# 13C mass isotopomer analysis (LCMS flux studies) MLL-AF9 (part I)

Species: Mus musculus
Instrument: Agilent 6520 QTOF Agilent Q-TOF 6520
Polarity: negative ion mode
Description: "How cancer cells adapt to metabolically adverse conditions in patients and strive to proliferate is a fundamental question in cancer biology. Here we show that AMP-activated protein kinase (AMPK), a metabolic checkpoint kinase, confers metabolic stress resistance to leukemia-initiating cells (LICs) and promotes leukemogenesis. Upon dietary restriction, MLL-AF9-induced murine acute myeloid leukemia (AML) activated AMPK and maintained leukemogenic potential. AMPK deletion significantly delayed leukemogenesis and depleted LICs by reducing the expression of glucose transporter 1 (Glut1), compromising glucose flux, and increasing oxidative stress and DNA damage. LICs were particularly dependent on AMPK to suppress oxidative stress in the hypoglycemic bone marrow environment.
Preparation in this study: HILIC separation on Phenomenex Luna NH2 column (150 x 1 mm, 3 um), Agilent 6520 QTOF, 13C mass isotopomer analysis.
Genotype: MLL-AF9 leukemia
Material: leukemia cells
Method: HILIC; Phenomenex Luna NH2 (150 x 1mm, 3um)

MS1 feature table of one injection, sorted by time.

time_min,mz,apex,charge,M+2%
30.52,423.091,1.3e3,-,-
30.52,599.542,1.3e3,-,-
30.54,891.251,5.8e3,-,-
30.56,903.303,2.6e3,1,-
30.56,601.517,1.5e3,-,-
30.57,767.553,1.3e3,-,-
30.59,345.092,2.2e3,-,-
30.61,527.316,1.6e3,-,-
30.62,746.557,1.5e3,-,-
30.64,331.099,1.4e3,-,-
30.66,466.145,1.9e3,-,-
30.66,329.092,1.5e3,-,-
30.67,891.599,1.5e3,-,-
30.69,814.563,4.5e3,1,-
30.69,329.092,1.7e3,-,-
30.71,672.496,5.3e3,-,-
30.74,668.603,1.7e3,-,-
30.76,479.173,1.5e3,-,-
30.76,852.502,1.4e3,-,-
30.77,289.056,1.9e3,-,-
30.79,171.137,1.7e3,-,-
30.82,798.555,3.5e3,-,-
30.82,345.087,2.4e3,-,-
30.82,631.502,1.5e3,-,-
30.86,981.020,1.4e3,-,-
30.89,666.595,1.7e3,-,-
30.89,261.058,1.5e3,-,-
30.92,679.478,1.6e3,-,-
30.96,849.602,5.8e3,1,27
30.96,289.060,1.8e3,-,-
30.97,863.566,2.5e3,-,-
30.97,799.560,1.6e3,-,-
30.97,445.232,1.3e3,-,-
31.01,746.557,1.7e3,-,-
31.02,802.562,5.5e3,-,-
31.02,587.521,1.6e3,-,-
31.02,852.507,1.3e3,-,-
31.04,660.541,1.9e3,-,-
31.04,685.605,1.6e3,-,-
31.06,780.526,1.3e3,-,-
31.07,657.572,1.5e3,-,-
31.07,677.519,1.3e3,-,-
31.07,727.530,1.3e3,-,-
31.09,864.625,2.2e3,1,-
31.09,702.515,2.0e3,-,-
31.11,745.556,4.9e3,-,-
31.11,803.568,2.9e3,-,-
31.11,863.650,1.5e3,-,-
31.12,525.319,4.1e3,-,-
31.12,863.570,2.2e3,-,-
31.12,771.555,1.6e3,-,-
31.16,525.141,1.5e3,-,-
31.16,658.573,1.3e3,-,-
31.16,657.491,1.2e3,-,-
31.17,777.561,1.9e3,-,-
31.17,526.321,1.8e3,-,-
31.17,600.232,1.7e3,-,-
31.17,261.056,1.4e3,-,-
31.19,466.152,2.0e3,-,-
31.21,805.985,5.8e3,-,-
31.21,119.035,4.5e3,-,-
31.21,527.315,2.3e3,-,-
31.21,681.552,2.1e3,-,-
31.22,771.546,1.6e3,-,-
31.22,445.227,1.5e3,-,-
31.22,753.536,1.2e3,-,-
31.22,831.294,1.2e3,-,-
31.24,780.553,1.4e3,-,-
31.26,543.472,1.6e3,-,-
31.26,816.579,1.3e3,-,-
31.27,875.604,1.4e3,-,-
31.27,274.048,1.4e3,-,-
31.29,681.563,2.6e3,-,-
31.29,679.496,1.3e3,-,-
31.32,677.522,1.3e3,-,-
31.32,388.131,1.3e3,-,-
31.34,544.468,1.8e3,-,-
31.34,539.324,1.6e3,-,-
31.37,658.573,1.4e3,-,-
31.41,519.274,1.9e3,1,-
31.44,439.281,1.8e3,-,-
31.46,846.607,3.8e3,-,-
31.46,864.646,1.6e3,-,-
31.51,542.470,3.9e3,-,-
31.51,752.533,2.8e3,-,-
31.51,876.619,2.1e3,-,-
31.51,279.231,2.1e3,-,-
31.51,441.274,1.7e3,-,-
31.51,463.324,1.5e3,-,-
31.52,518.278,3.0e3,-,-
31.52,539.319,1.6e3,-,-
31.54,877.604,1.7e3,-,-
31.54,657.565,1.4e3,-,-
31.54,799.558,1.3e3,-,-
31.56,753.536,1.4e3,-,-
31.57,686.613,2.8e3,-,-
31.57,703.521,1.7e3,1,-
31.59,345.089,2.5e3,1,-
31.59,289.057,2.3e3,-,-
31.61,683.575,2.1e3,-,-
31.61,657.550,1.4e3,-,-
31.67,752.540,3.2e3,-,-
31.67,771.564,1.7e3,-,-
31.69,868.604,2.2e3,-,-
31.69,756.473,1.8e3,1,-
31.71,773.153,1.8e3,-,-
31.74,702.522,2.3e3,-,-
31.74,587.514,1.3e3,-,-
31.74,331.103,1.2e3,-,-
31.77,751.546,4.2e3,-,-
31.77,327.031,3.8e3,-,-
31.79,330.082,1.5e3,-,-
31.79,829.589,1.4e3,-,-
31.81,143.106,2.3e3,-,-
31.82,658.572,1.5e3,-,-
31.86,257.925,1.3e3,-,-
31.87,846.610,5.2e3,-,-
31.87,289.059,2.2e3,-,-
31.87,733.569,1.5e3,-,-
31.87,782.554,1.3e3,1,62
31.89,519.267,1.3e3,-,-
31.89,445.232,1.3e3,-,-
31.92,119.032,1.7e3,-,-
31.96,588.514,1.4e3,-,-
31.97,672.603,1.3e3,-,-
31.99,331.101,1.5e3,-,-
31.99,325.183,1.2e3,-,-
32.01,832.624,1.4e3,-,-
32.06,771.572,1.9e3,-,-
32.06,171.139,1.5e3,-,-
32.09,728.531,2.5e3,-,-
32.09,599.444,1.6e3,-,-
32.11,257.923,1.5e3,-,-
32.11,347.093,1.3e3,-,-
32.12,779.565,1.9e3,-,-
32.12,676.500,1.8e3,-,-
32.14,465.148,4.6e3,-,-
32.16,176.044,1.3e3,-,-
32.17,345.091,2.2e3,-,-
32.17,658.567,1.6e3,-,-
32.17,632.508,1.4e3,-,-
32.24,327.033,3.9e3,-,-
32.24,685.605,2.5e3,-,-
32.24,678.543,1.3e3,-,-
32.24,878.534,1.2e3,-,-
32.24,271.154,1.2e3,-,-
32.27,702.531,2.5e3,-,-
32.27,728.537,2.5e3,1,-
32.27,743.542,1.6e3,-,-
32.27,504.099,1.5e3,-,-
32.29,824.576,2.8e3,1,-
32.29,171.138,1.6e3,-,-
32.29,658.575,1.6e3,-,-
32.29,672.602,1.5e3,-,-
32.31,519.271,1.8e3,-,-
32.31,329.092,1.6e3,-,-
32.32,399.053,3.0e3,-,-
32.32,737.540,1.5e3,-,-
32.32,765.582,1.3e3,-,-
32.34,777.567,1.5e3,-,-
32.34,466.170,1.5e3,-,-
32.34,311.167,1.5e3,-,-
32.37,677.534,1.9e3,-,-
32.44,672.597,1.2e3,-,-
32.46,516.153,1.2e3,-,-
32.49,401.047,2.1e3,1,-
32.52,289.058,2.2e3,-,-
32.52,793.558,1.7e3,-,-
32.59,727.541,2.8e3,-,-
32.59,330.080,1.7e3,-,-
32.61,198.952,1.2e3,-,-
32.62,805.986,4.0e3,-,-
32.62,863.650,2.4e3,-,-
32.62,672.604,1.5e3,-,-
32.62,658.571,1.5e3,-,-
32.62,293.179,1.5e3,-,-
32.64,257.923,1.9e3,-,-
32.67,249.974,1.4e3,-,-
32.69,445.228,1.5e3,1,-
32.71,465.148,4.4e3,1,-
32.71,359.117,1.3e3,-,-
32.72,393.277,1.4e3,-,-
32.74,649.472,1.6e3,-,-
32.74,802.576,1.5e3,-,-
32.74,655.556,1.3e3,-,-
32.77,119.035,3.6e3,-,-
32.77,703.522,1.6e3,-,-
32.81,852.632,1.5e3,-,-
32.82,792.552,4.7e3,-,-
32.84,749.535,1.6e3,-,-
32.84,657.547,1.6e3,-,-
32.87,274.051,1.8e3,-,-
32.91,327.031,3.8e3,-,-
32.91,289.061,2.2e3,-,-
32.91,672.597,1.7e3,-,-
32.91,807.596,1.3e3,-,-
32.94,656.573,2.6e3,-,-
32.94,525.141,1.4e3,1,-
32.96,736.530,3.7e3,-,-
32.96,671.619,1.7e3,-,-
